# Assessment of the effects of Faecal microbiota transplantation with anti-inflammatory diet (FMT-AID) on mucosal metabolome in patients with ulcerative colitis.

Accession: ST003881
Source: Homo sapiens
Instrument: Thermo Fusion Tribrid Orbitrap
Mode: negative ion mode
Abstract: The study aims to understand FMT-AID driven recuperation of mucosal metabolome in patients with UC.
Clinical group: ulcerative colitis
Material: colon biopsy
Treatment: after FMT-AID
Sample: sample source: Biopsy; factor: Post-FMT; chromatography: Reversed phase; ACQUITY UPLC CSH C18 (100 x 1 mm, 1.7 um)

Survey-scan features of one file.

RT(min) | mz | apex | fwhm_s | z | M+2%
10.11 | 211.1340 | 9.4e3 | 16 | - | -
10.14 | 247.1705 | 8.7e4 | 7 | - | -
10.14 | 267.1967 | 6.2e4 | 9 | - | -
10.14 | 415.1103 | 4.6e4 | 7 | - | -
10.14 | 239.0675 | 3.5e4 | 7 | - | -
10.14 | 325.1958 | 1.7e4 | 18 | - | -
10.14 | 72.9929 | 9.3e3 | 16 | - | -
10.17 | 279.2331 | 8.2e4 | 20 | 1 | -
10.17 | 645.3397 | 6.5e4 | 7 | - | -
10.17 | 448.3070 | 4.4e4 | 12 | - | -
10.17 | 349.2384 | 4.2e4 | 18 | - | -
10.17 | 481.2813 | 2.0e4 | 9 | - | -
10.17 | 347.1995 | 2.0e4 | 9 | - | -
10.17 | 325.2384 | 1.4e4 | 18 | - | -
10.17 | 255.1968 | 1.3e4 | 34 | - | -
10.17 | 138.0559 | 1.0e4 | 21 | - | -
10.20 | 441.2495 | 9.2e4 | 12 | 1 | -
10.20 | 402.3590 | 7.1e4 | 7 | - | -
10.20 | 379.1565 | 6.9e4 | 52 | 1 | -
10.20 | 359.2230 | 6.5e4 | 9 | - | -
10.20 | 389.2369 | 6.1e4 | 12 | - | -
10.20 | 257.2124 | 3.6e4 | 14 | - | -
10.20 | 414.3226 | 3.5e4 | 12 | - | -
10.20 | 556.3314 | 3.4e4 | 91 | 1 | -
10.20 | 377.2101 | 2.9e4 | 11 | - | -
10.20 | 427.1640 | 2.4e4 | 14 | - | -
10.20 | 466.1665 | 2.1e4 | 16 | - | -
10.20 | 454.2353 | 2.0e4 | 132 | - | -
10.20 | 381.2279 | 1.7e4 | 7 | - | -
10.20 | 566.3471 | 1.3e4 | 41 | - | -
10.20 | 499.3100 | 1.2e4 | 112 | - | -
10.20 | 184.9159 | 9.0e3 | 14 | - | -
10.20 | 156.0665 | 7.6e3 | 20 | - | -
10.23 | 313.1577 | 8.0e4 | 125 | 1 | -
10.23 | 299.1490 | 5.2e4 | 144 | 1 | -
10.23 | 581.4984 | 2.0e4 | 29 | - | -
10.23 | 315.1967 | 2.0e4 | 12 | - | -
10.23 | 311.1579 | 1.8e4 | 14 | - | -
10.23 | 323.2231 | 1.8e4 | 25 | - | -
10.23 | 325.1728 | 1.8e4 | 53 | - | -
10.23 | 497.2950 | 1.7e4 | 142 | - | -
10.23 | 325.1482 | 1.4e4 | 89 | - | -
10.23 | 232.9319 | 1.2e4 | 37 | - | -
10.23 | 242.1763 | 1.0e4 | 14 | - | -
10.26 | 337.2386 | 7.5e4 | 25 | 1 | -
10.26 | 91.0048 | 3.1e4 | 16 | - | -
10.26 | 91.0131 | 3.1e4 | 62 | - | -
10.26 | 323.1688 | 3.0e4 | 55 | - | -
10.26 | 369.2284 | 1.6e4 | 12 | - | -
10.26 | 408.1611 | 1.4e4 | 9 | - | -
10.26 | 164.0716 | 1.1e4 | 25 | - | -
10.26 | 487.2369 | 9.8e3 | 14 | - | -
10.26 | 182.0751 | 9.6e3 | 32 | - | -
10.29 | 433.1672 | 5.8e4 | 14 | - | -
10.29 | 477.2496 | 4.9e4 | 11 | 1 | -
10.29 | 305.2124 | 4.7e4 | 14 | - | -
10.29 | 385.1998 | 4.1e4 | 7 | - | -
10.29 | 894.5489 | 1.4e4 | 52 | - | -
10.29 | 295.1375 | 1.0e4 | 28 | - | -
10.29 | 378.9186 | 8.4e3 | 11 | - | -
10.32 | 594.3780 | 9.3e4 | 14 | 1 | -
10.32 | 285.2073 | 7.6e4 | 28 | 1 | -
10.32 | 361.2387 | 7.5e4 | 30 | 1 | -
10.32 | 383.2229 | 6.9e4 | 7 | - | -
10.32 | 472.2458 | 3.2e4 | 80 | - | -
10.32 | 327.1639 | 2.8e4 | 133 | - | -
10.32 | 309.1532 | 2.0e4 | 133 | - | -
10.32 | 325.1957 | 1.8e4 | 11 | - | -
10.32 | 589.3347 | 1.5e4 | 12 | - | -
10.32 | 459.2154 | 1.4e4 | 37 | - | -
10.32 | 855.5963 | 1.4e4 | 105 | - | -
10.32 | 598.3083 | 1.3e4 | 50 | - | -
10.32 | 416.2290 | 9.0e3 | 20 | - | -
10.35 | 517.2147 | 5.2e4 | 9 | - | -
10.35 | 580.4950 | 4.7e4 | 30 | - | -
10.35 | 499.2044 | 3.5e4 | 28 | - | -
10.35 | 377.2731 | 3.4e4 | 123 | - | -
10.35 | 91.0053 | 3.3e4 | 11 | - | -
10.35 | 764.5248 | 2.1e4 | 52 | 1 | -
10.35 | 427.2165 | 1.8e4 | 96 | - | -
10.35 | 311.1794 | 1.8e4 | 14 | - | -
10.35 | 776.5435 | 1.7e4 | 61 | - | -
10.35 | 299.1603 | 1.7e4 | 135 | - | -
10.35 | 531.2732 | 1.7e4 | 121 | - | -
10.35 | 740.5252 | 1.5e4 | 62 | - | -
10.35 | 469.2267 | 1.5e4 | 68 | - | -
10.35 | 327.1735 | 1.5e4 | 96 | - | -
10.35 | 221.0819 | 1.1e4 | 18 | - | -
10.35 | 148.9389 | 9.8e3 | 14 | - | -
10.35 | 526.3056 | 9.0e3 | 27 | - | -
10.35 | 833.6125 | 8.1e3 | 23 | - | -
10.38 | 353.1278 | 7.5e4 | 7 | - | -
10.38 | 338.1324 | 7.4e4 | 14 | - | -
10.38 | 379.1799 | 7.0e4 | 14 | - | -
10.38 | 589.3497 | 6.0e4 | 7 | - | -
10.38 | 398.1903 | 6.0e4 | 14 | 1 | -
10.38 | 399.1333 | 5.1e4 | 7 | - | -
10.38 | 441.1622 | 3.7e4 | 9 | - | -
10.38 | 339.2540 | 2.6e4 | 21 | - | -
10.38 | 536.3723 | 1.7e4 | 27 | - | -
